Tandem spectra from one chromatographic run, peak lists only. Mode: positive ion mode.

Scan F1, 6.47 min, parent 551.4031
551.397	999
543.379	269
542.883	218
133.088	91
545.855	91
543.887	84
545.360	84
549.895	76
461.775	59
459.295	56
544.376	56
333.189	51
458.785	46
134.087	44
504.837	44
175.131	43
377.215	42
313.115	40

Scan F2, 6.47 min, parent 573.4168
573.409	999
564.898	501
133.086	389
565.389	217
571.330	201
524.365	180
565.893	176
571.421	171
570.447	167
177.114	163
142.945	142
571.467	138
526.837	125
109.101	109
365.653	105
121.064	100
121.099	100
550.258	100

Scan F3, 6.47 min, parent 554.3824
554.377	999
551.392	904
551.896	720
543.382	360
542.883	330
552.403	265
545.357	195
473.342	184
545.860	143
507.305	130
549.885	130
289.166	122
177.110	116
504.833	116
505.330	106
472.302	92
459.281	89
507.809	89

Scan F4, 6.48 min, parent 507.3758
507.369	999
498.854	734
499.358	433
501.333	268
501.835	147
499.858	118
133.085	104
177.112	82
417.242	80
500.359	75
414.763	63
502.337	55
505.862	52
213.223	51
406.244	49
357.776	45
89.060	38
265.162	38

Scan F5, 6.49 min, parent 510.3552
507.368	999
507.872	605
498.856	460
501.334	424
499.359	375
501.837	282
508.367	268
499.862	211
133.086	209
221.136	147
177.109	145
429.313	91
257.248	68
265.166	68
313.740	61
316.723	60
417.237	60
134.091	56

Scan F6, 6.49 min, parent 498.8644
498.857	999
133.085	255
487.808	210
406.250	197
301.268	185
497.315	178
335.761	175
210.114	150
175.095	143
485.344	143
254.143	134
496.794	130
102.066	127
265.161	127
490.347	127
496.318	127
309.184	124
417.739	121

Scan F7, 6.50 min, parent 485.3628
476.841	999
485.356	900
477.344	442
479.321	348
477.845	225
479.820	200
133.086	135
392.754	86
478.345	69
482.406	69
177.113	61
210.116	51
316.215	49
134.088	47
221.135	47
480.319	47
393.254	44
468.328	43

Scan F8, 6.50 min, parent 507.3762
498.853	999
501.334	448
499.355	376
499.862	249
501.837	184
504.342	152
133.090	149
415.770	143
500.375	140
505.863	124
502.342	112
125.087	109
415.261	109
177.114	106
429.325	100
497.352	100
417.235	96
325.818	93

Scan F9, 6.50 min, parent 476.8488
392.750	999
468.330	919
133.087	897
384.740	760
221.140	704
475.303	681
384.234	636
177.110	590
385.234	590
393.245	568
468.827	568
257.249	556
243.154	522
340.219	500
465.785	488
284.150	431
232.133	397
314.242	386

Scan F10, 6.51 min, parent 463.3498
454.829	999
463.343	640
455.331	549
457.308	417
457.809	311
362.222	167
455.836	135
133.086	115
373.209	99
456.332	85
370.735	81
177.112	73
213.221	61
362.726	53
458.309	49
446.314	44
257.246	40
331.172	36

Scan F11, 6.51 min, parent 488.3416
485.357	999
488.335	986
479.825	968
479.321	905
476.841	736
485.856	570
477.344	379
133.085	287
477.847	273
177.113	218
221.138	202
486.360	200
480.316	174
392.744	166
254.145	160
287.174	139
483.851	126
257.244	113

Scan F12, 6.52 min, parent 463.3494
454.830	999
457.306	504
455.333	486
457.807	199
133.084	195
455.834	150
362.220	119
177.112	110
373.214	109
456.337	73
257.246	70
265.168	62
458.308	61
446.316	60
243.148	57
276.155	50
301.275	46
320.184	42

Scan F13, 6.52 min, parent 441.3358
432.817	999
435.294	566
433.318	475
441.330	418
435.796	191
433.818	132
348.721	125
351.201	96
340.209	82
133.085	81
424.806	78
221.139	73
434.328	62
169.193	61
424.304	60
254.145	57
265.161	56
301.274	50

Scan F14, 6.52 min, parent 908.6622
908.651	999
891.619	94
893.625	41
309.201	35
133.085	32
815.507	31
221.140	29
254.115	27
652.272	26
177.112	25
283.172	25
396.113	25
906.379	25
345.223	24
832.398	24
117.088	23
317.120	23
333.198	23

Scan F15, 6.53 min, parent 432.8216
432.819	999
133.085	649
221.134	442
340.210	417
340.712	310
257.248	284
431.274	265
177.113	258
424.302	225
348.727	217
349.222	217
199.128	214
265.169	170
243.158	166
254.140	155
301.270	133
424.806	122
155.107	114

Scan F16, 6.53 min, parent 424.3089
413.280	999
133.085	873
340.210	776
413.784	776
329.187	633
422.297	531
177.112	457
414.284	434
199.129	399
221.139	394
243.151	365
257.243	337
276.157	331
421.785	303
117.091	291
407.333	291
316.229	285
262.213	280

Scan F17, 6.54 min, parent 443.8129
435.294	999
432.817	841
435.794	418
433.318	414
351.202	315
441.832	232
221.138	186
441.329	170
433.818	145
436.297	141
333.180	137
340.209	123
349.223	119
177.111	117
257.248	103
298.162	97
351.703	97
313.749	95

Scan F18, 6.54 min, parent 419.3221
413.282	999
411.302	625
410.805	621
413.781	385
232.129	293
411.812	235
326.707	209
329.185	200
221.136	164
133.084	145
318.196	143
210.120	107
218.094	107
414.286	97
257.249	90
399.253	90
377.218	88
113.135	78

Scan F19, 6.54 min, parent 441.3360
432.817	999
433.318	824
435.294	734
422.359	241
340.208	220
421.346	220
102.068	212
424.304	204
433.817	196
349.229	192
439.825	192
434.317	184
424.802	163
413.277	159
436.321	155
340.709	151
436.292	151
177.114	139

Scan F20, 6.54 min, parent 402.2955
391.268	999
133.086	765
318.198	714
177.112	619
391.772	619
400.258	518
318.694	512
399.755	480
243.148	411
400.285	392
221.138	379
307.674	310
155.099	291
199.126	259
399.253	259
307.174	246
400.311	246
396.293	209

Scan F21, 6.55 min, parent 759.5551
759.549	999
257.247	455
177.112	287
221.137	248
133.086	242
301.274	242
309.190	239
175.097	204
265.163	157
353.218	145
134.090	127
161.118	115
223.154	115
266.165	115
117.094	112
258.248	112
441.266	106
715.532	100

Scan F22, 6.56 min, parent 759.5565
759.548	999
177.112	364
133.086	353
257.247	286
221.137	197
301.271	188
265.162	130
353.219	127
213.219	125
591.359	112
693.472	103
237.135	101
175.095	98
161.118	89
124.084	78
223.145	76
309.190	76
748.825	74

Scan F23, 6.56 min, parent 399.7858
391.269	999
307.173	615
389.285	500
391.767	373
133.088	346
296.184	291
388.788	285
233.074	274
177.113	225
377.734	225
392.287	192
276.158	181
369.243	154
314.242	148
380.267	148
178.113	143
227.105	137
286.890	137

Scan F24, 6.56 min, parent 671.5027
133.086	999
177.111	775
257.249	679
265.163	480
301.272	452
221.136	404
503.303	308
169.192	264
504.301	240
302.277	200
283.174	176
175.098	172
161.118	160
222.139	160
117.091	156
309.187	156
258.249	152
345.295	136

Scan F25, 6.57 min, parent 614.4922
597.456	999
133.087	550
415.255	516
177.110	404
231.202	393
539.424	393
599.475	382
401.253	326
230.156	292
232.130	292
265.167	292
598.454	292
146.095	281
299.187	281
431.349	281
159.141	269
323.007	269
422.161	269

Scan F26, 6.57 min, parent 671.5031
671.496	999
177.112	752
133.086	665
257.247	461
301.272	299
221.138	281
265.165	195
213.221	179
309.188	165
258.253	153
353.219	137
503.301	137
161.120	119
117.092	102
302.275	86
627.472	82
583.429	76
131.073	66

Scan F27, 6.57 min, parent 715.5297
715.524	999
301.276	498
177.114	434
133.086	422
257.247	253
255.235	230
221.139	162
273.207	158
213.222	151
712.466	143
134.087	140
265.164	136
355.219	136
683.489	136
547.332	128
302.276	121
371.224	121
397.258	109

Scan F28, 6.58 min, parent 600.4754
600.469	999
583.439	830
584.448	177
257.250	121
133.087	111
585.455	106
177.110	92
221.139	88
415.253	72
301.274	70
327.211	56
345.304	48
258.244	46
397.249	40
310.191	36
581.421	36
315.116	35
177.015	33

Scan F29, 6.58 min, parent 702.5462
702.536	999
685.511	199
605.423	175
606.432	122
686.512	90
503.309	88
587.399	73
283.174	66
308.701	58
177.110	55
465.362	55
459.232	49
607.424	49
221.141	47
694.457	47
99.080	43
246.195	43
276.157	43

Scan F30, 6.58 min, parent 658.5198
641.484	999
561.397	755
642.489	585
309.190	353
177.111	268
133.086	262
221.139	231
459.289	219
233.065	213
643.477	189
315.293	177
562.406	164
652.404	164
379.212	158
199.120	146
201.131	146
371.972	146
111.112	140

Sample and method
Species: Homo sapiens
Acquired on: maXis
Study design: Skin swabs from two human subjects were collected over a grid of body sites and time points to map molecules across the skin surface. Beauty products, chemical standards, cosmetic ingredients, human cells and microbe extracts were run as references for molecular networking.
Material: skin swab
Dataset: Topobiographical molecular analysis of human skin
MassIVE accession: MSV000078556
